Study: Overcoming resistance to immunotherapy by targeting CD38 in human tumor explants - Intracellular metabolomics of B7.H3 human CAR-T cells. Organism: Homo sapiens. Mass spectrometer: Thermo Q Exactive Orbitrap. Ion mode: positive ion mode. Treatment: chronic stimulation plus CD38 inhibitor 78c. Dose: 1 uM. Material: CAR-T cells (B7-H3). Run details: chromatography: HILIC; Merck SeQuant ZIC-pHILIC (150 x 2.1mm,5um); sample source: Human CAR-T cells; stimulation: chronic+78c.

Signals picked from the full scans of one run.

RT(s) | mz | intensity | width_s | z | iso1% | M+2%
362 | 182.191 | 3.1e5 | 35 | - | - | -
363 | 101.071 | 2.4e6 | 5 | - | - | -
363 | 102.066 | 7.1e5 | 5 | - | - | -
363 | 260.124 | 5.1e5 | 34 | - | - | -
363 | 262.092 | 4.1e5 | 97 | - | - | -
363 | 150.067 | 3.3e5 | 32 | - | - | -
363 | 278.087 | 2.9e5 | 27 | - | - | -
364 | 139.125 | 3.7e5 | 9 | - | - | -
365 | 185.165 | 4.4e5 | 29 | - | - | -
366 | 248.150 | 8.8e5 | 19 | - | - | -
366 | 228.098 | 7.6e5 | 19 | - | - | -
366 | 140.068 | 6.7e5 | 15 | - | - | -
369 | 277.103 | 2.0e6 | 19 | 1 | 14 | -
369 | 327.103 | 2.8e5 | 9 | - | - | -
370 | 90.066 | 1.3e6 | 13 | - | - | -
370 | 331.114 | 5.3e5 | 18 | - | - | -
370 | 167.093 | 5.1e5 | 6 | - | - | -
370 | 194.104 | 3.4e5 | 5 | - | - | -
371 | 156.051 | 3.5e5 | 13 | - | - | -
372 | 171.028 | 5.4e5 | 14 | - | - | -
372 | 113.035 | 2.9e5 | 16 | - | - | -
372 | 251.103 | 2.8e5 | 25 | - | - | -
373 | 239.087 | 6.9e5 | 15 | - | - | -
373 | 276.119 | 4.1e5 | 15 | - | - | -
373 | 146.060 | 2.8e5 | 19 | - | - | -
374 | 322.107 | 2.6e5 | 12 | - | - | -
376 | 328.121 | 1.4e6 | 11 | - | - | -
377 | 157.072 | 6.3e5 | 21 | - | - | -
377 | 240.156 | 2.7e5 | 21 | - | - | -
378 | 145.072 | 6.2e5 | 12 | - | - | -
378 | 156.067 | 5.2e5 | 16 | - | - | -
378 | 201.051 | 3.0e5 | 37 | - | - | -
378 | 217.104 | 2.8e5 | 18 | - | - | -
378 | 203.095 | 2.8e5 | 12 | - | - | -
379 | 157.097 | 8.3e5 | 39 | - | - | -
379 | 156.079 | 5.0e5 | 23 | - | - | -
379 | 185.056 | 4.5e5 | 28 | - | - | -
380 | 185.065 | 1.4e6 | 13 | - | - | -
380 | 107.066 | 7.5e5 | 19 | - | - | -
380 | 153.114 | 4.0e5 | 23 | - | - | -
380 | 177.114 | 3.9e5 | 26 | - | - | -
382 | 140.045 | 1.0e6 | 21 | - | - | -
382 | 253.080 | 7.9e5 | 40 | - | - | -
382 | 187.072 | 6.6e5 | 60 | - | - | -
382 | 104.053 | 6.6e5 | 18 | - | - | -
382 | 307.077 | 5.5e5 | 14 | - | - | -
382 | 152.054 | 4.8e5 | 21 | - | - | -
382 | 282.120 | 4.1e5 | 18 | - | - | -
382 | 229.099 | 3.7e5 | 14 | - | - | -
382 | 200.036 | 2.6e5 | 15 | - | - | -
383 | 151.062 | 8.0e5 | 20 | - | - | -
383 | 245.066 | 6.3e5 | 62 | - | - | -
383 | 155.075 | 5.8e5 | 21 | - | - | -
383 | 212.056 | 4.6e5 | 63 | - | - | -
383 | 204.100 | 4.2e5 | 13 | - | - | -
383 | 272.125 | 2.7e5 | 27 | - | - | -
384 | 316.223 | 9.5e5 | 21 | - | - | -
384 | 107.061 | 7.7e5 | 19 | - | - | -
385 | 217.119 | 3.5e5 | 15 | - | - | -
386 | 137.071 | 2.0e6 | 53 | - | - | -
386 | 208.108 | 7.8e5 | 22 | - | - | -
386 | 103.058 | 2.7e5 | 27 | - | - | -
387 | 273.108 | 6.2e5 | 21 | - | - | -
387 | 206.090 | 3.0e5 | 34 | - | - | -
389 | 87.044 | 2.0e6 | 11 | - | - | -
389 | 143.101 | 4.4e5 | 22 | - | - | -
390 | 118.123 | 1.4e6 | 13 | - | - | -
391 | 90.092 | 1.1e6 | 13 | - | - | -
391 | 230.103 | 6.5e5 | 20 | - | - | -
391 | 231.124 | 4.0e5 | 20 | - | - | -
391 | 233.085 | 2.6e5 | 14 | - | - | -
392 | 178.123 | 9.2e5 | 28 | - | - | -
392 | 263.124 | 5.2e5 | 19 | - | - | -
393 | 221.114 | 1.2e6 | 19 | - | - | -
393 | 244.093 | 9.2e5 | 14 | - | - | -
394 | 112.051 | 1.5e6 | 16 | - | - | -
394 | 297.108 | 4.6e5 | 20 | - | - | -
394 | 72.045 | 3.8e5 | 29 | - | - | -
396 | 232.082 | 2.1e6 | 20 | - | - | -
396 | 104.107 | 1.1e6 | 23 | - | - | -
396 | 216.098 | 3.4e5 | 14 | - | - | -
396 | 147.077 | 3.0e5 | 15 | - | - | -
397 | 189.087 | 2.0e6 | 16 | 1 | 9 | -
397 | 170.118 | 5.4e5 | 29 | - | - | -
397 | 121.076 | 5.0e5 | 21 | - | - | -
397 | 269.114 | 3.5e5 | 23 | - | - | -
397 | 113.108 | 3.0e5 | 14 | - | - | -
398 | 204.135 | 3.9e5 | 16 | - | - | -
401 | 165.103 | 4.0e5 | 16 | - | - | -
403 | 214.119 | 1.9e6 | 18 | 1 | 11 | -
403 | 177.087 | 6.6e5 | 16 | - | - | -
404 | 317.098 | 6.4e5 | 43 | - | - | -
405 | 225.135 | 1.6e6 | 23 | 1 | 13 | -
405 | 186.160 | 1.4e6 | 48 | - | - | -
405 | 139.098 | 4.0e5 | 34 | - | - | -
405 | 171.150 | 3.2e5 | 121 | - | - | -
406 | 205.105 | 1.5e6 | 13 | - | - | -
406 | 248.151 | 6.1e5 | 22 | - | - | -
407 | 152.057 | 1.0e6 | 14 | - | - | -
407 | 102.092 | 2.9e5 | 13 | - | - | -
